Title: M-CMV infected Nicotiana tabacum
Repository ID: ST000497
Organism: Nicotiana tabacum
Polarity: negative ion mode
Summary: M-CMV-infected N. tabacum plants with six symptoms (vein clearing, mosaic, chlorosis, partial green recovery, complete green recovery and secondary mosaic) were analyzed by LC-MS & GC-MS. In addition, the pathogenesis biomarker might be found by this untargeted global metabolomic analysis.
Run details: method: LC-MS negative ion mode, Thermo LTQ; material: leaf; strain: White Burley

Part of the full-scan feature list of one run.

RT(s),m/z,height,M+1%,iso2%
302,526.7,6.6e2,-,-
302,429.1,4.1e3,-,-
302,428.3,3.6e3,-,-
302,697.0,3.5e3,37,-
302,474.9,3.4e3,-,-
302,365.3,3.1e3,-,-
302,427.2,2.9e3,-,-
302,385.2,2.8e3,-,-
302,239.1,2.7e3,-,-
302,707.3,2.6e3,31,-
302,413.0,2.4e3,-,-
302,235.2,2.3e3,-,-
302,471.4,2.1e3,-,-
302,221.1,2.1e3,-,-
302,463.2,1.5e3,-,-
302,366.3,1.3e3,-,-
302,416.4,1.1e3,-,-
302,426.5,1.0e3,-,-
302,741.4,9.2e2,75,-
302,565.2,8.8e2,-,-
302,711.0,8.7e2,-,-
302,912.7,8.5e2,-,-
302,675.4,8.3e2,-,-
302,360.3,8.1e2,-,-
302,607.4,7.6e2,-,-
302,821.5,7.6e2,-,-
302,953.7,7.4e2,-,-
302,421.3,7.1e2,-,-
302,744.7,6.8e2,-,-
302,494.4,6.5e2,-,-
302,604.5,6.4e2,-,-
302,490.3,6.3e2,-,-
302,576.5,5.6e2,-,-
303,605.4,2.7e3,-,-
303,631.5,1.2e3,57,-
303,444.2,1.1e3,-,-
303,652.6,8.6e2,-,-
303,735.6,7.6e2,-,-
303,479.4,6.5e2,-,-
303,299.1,5.3e3,-,-
303,287.3,4.7e3,-,-
303,223.2,3.0e3,25,-
303,593.2,2.5e3,-,-
303,429.5,1.8e3,-,-
303,528.4,8.2e2,-,-
303,476.4,6.6e2,-,-
304,430.1,3.8e3,-,-
304,380.4,2.4e3,-,-
304,280.4,2.1e3,-,-
304,432.2,1.6e3,-,-
304,523.3,1.4e3,52,-
304,673.5,9.9e2,-,-
304,663.5,7.5e2,-,-
304,660.5,7.1e2,-,-
304,733.6,6.2e2,-,-
304,247.1,1.7e3,-,-
304,363.2,1.5e3,-,-
304,465.3,1.1e3,-,-
304,884.8,9.6e2,-,-
304,753.5,8.7e2,-,-
304,420.7,7.6e2,-,-
304,861.2,7.0e2,-,-
304,754.8,7.0e2,-,-
304,731.3,6.9e2,-,-
304,509.3,6.3e2,-,-
305,485.5,3.5e3,33,-
305,387.3,3.5e3,-,-
305,181.1,2.1e3,-,-
305,469.4,1.9e3,50,-
305,489.2,1.1e3,-,-
305,650.7,8.7e2,-,-
305,684.5,8.2e2,-,-
305,636.6,6.9e2,-,-
305,626.2,6.7e2,-,-
305,483.2,5.5e3,-,-
305,396.3,2.1e3,-,-
305,370.7,1.9e3,-,-
305,425.3,1.4e3,-,-
305,419.4,1.2e3,-,-
305,633.9,8.8e2,-,-
305,797.5,8.6e2,-,-
305,434.4,8.2e2,-,-
305,623.4,7.7e2,-,-
305,665.6,7.7e2,-,-
305,630.6,7.4e2,-,-
305,696.4,6.5e2,-,-
305,803.4,5.9e2,-,-
306,437.3,4.9e3,27,-
306,340.4,2.6e3,-,-
306,689.5,1.8e3,-,-
306,514.5,1.2e3,-,-
306,547.4,8.9e2,-,-
306,436.5,7.5e2,-,-
306,662.6,7.1e2,-,-
306,110.1,6.4e2,-,-
306,365.3,4.4e3,-,-
306,285.3,3.7e3,30,-
306,655.5,2.7e3,-,-
306,545.3,2.2e3,-,-
306,501.3,2.0e3,-,-
306,350.4,1.6e3,-,-
306,791.5,1.5e3,-,-
306,364.4,1.3e3,-,-
306,458.3,1.1e3,-,-
306,408.3,9.8e2,-,-
306,363.5,9.6e2,-,-
306,687.4,8.5e2,-,-
306,300.3,8.4e2,-,-
306,610.6,8.2e2,-,-
306,566.5,6.2e2,-,-
306,535.4,6.0e2,-,-
306,805.6,5.7e2,-,-
307,579.2,3.3e3,35,-
307,571.5,2.4e3,-,-
307,701.5,1.9e3,56,-
307,544.6,1.7e3,-,-
307,542.6,1.5e3,-,-
307,386.4,1.4e3,-,-
307,622.2,1.3e3,-,-
307,391.3,1.2e3,-,-
307,561.5,1.0e3,-,-
307,480.5,7.3e2,-,-
307,532.6,6.4e2,-,-
307,321.2,5.6e3,-,-
307,322.3,3.1e3,-,-
307,237.2,1.7e3,-,-
307,372.5,1.7e3,-,-
307,362.3,1.1e3,-,-
307,737.2,8.9e2,-,-
307,758.6,7.1e2,-,-
308,377.3,2.2e3,-,-
308,384.4,1.4e3,-,-
308,624.6,8.0e2,-,-
308,464.4,7.9e2,-,-
308,466.4,7.1e2,-,-
308,816.6,5.4e2,-,-
308,699.0,4.1e3,-,-
308,716.6,1.5e3,-,-
308,525.0,1.3e3,-,-
308,498.3,1.0e3,-,-
308,822.5,9.5e2,-,-
308,504.5,9.5e2,-,-
308,479.3,8.6e2,-,-
308,658.6,8.4e2,-,-
308,679.5,6.5e2,-,-
309,619.2,5.3e3,36,-
309,306.4,1.7e3,-,-
309,586.6,1.3e3,-,-
309,639.5,1.2e3,-,-
309,646.6,1.1e3,-,-
309,550.5,8.1e2,-,-
309,753.0,5.8e2,-,-
309,288.3,3.4e3,32,-
309,342.4,2.4e3,-,-
309,272.4,1.8e3,-,-
309,362.4,1.4e3,-,-
309,730.6,1.0e3,-,-
309,423.3,9.7e2,-,-
309,240.2,8.8e2,-,-
309,222.3,8.7e2,-,-
309,839.4,7.9e2,-,-
309,174.1,6.4e2,-,-
309,556.4,6.2e2,-,-
310,249.3,3.9e3,-,-
310,443.3,2.1e3,-,-
310,412.4,1.1e3,-,-
310,923.7,8.8e2,-,-
310,794.7,6.5e2,-,-
310,527.4,2.4e3,-,-
310,254.5,2.1e3,-,-
310,921.5,2.0e3,-,-
310,684.7,2.0e3,-,-
310,668.8,1.8e3,-,-
310,643.6,1.3e3,-,-
310,781.4,1.0e3,-,-
310,390.4,8.9e2,-,-
310,360.3,7.7e2,-,-
310,667.5,2.3e3,-,-
310,328.5,2.2e3,-,-
310,453.4,1.6e3,-,-
310,630.5,1.5e3,-,-
310,631.4,1.3e3,-,-
310,647.5,1.3e3,-,-
311,363.3,2.1e3,-,-
311,725.5,1.7e3,-,-
311,378.2,1.4e3,-,-
311,874.4,1.1e3,-,-
311,420.4,9.6e2,-,-
311,544.4,7.9e2,-,-
311,681.5,4.4e3,45,-
311,268.3,4.3e3,-,-
311,265.3,2.5e3,-,-
311,388.5,1.1e3,-,-
311,755.6,9.7e2,-,-
311,418.3,7.1e2,-,-
312,264.4,4.1e3,-,-
312,455.6,2.7e3,-,-
312,290.3,2.1e3,-,-
312,531.5,1.7e3,-,-
312,672.6,1.3e3,-,-
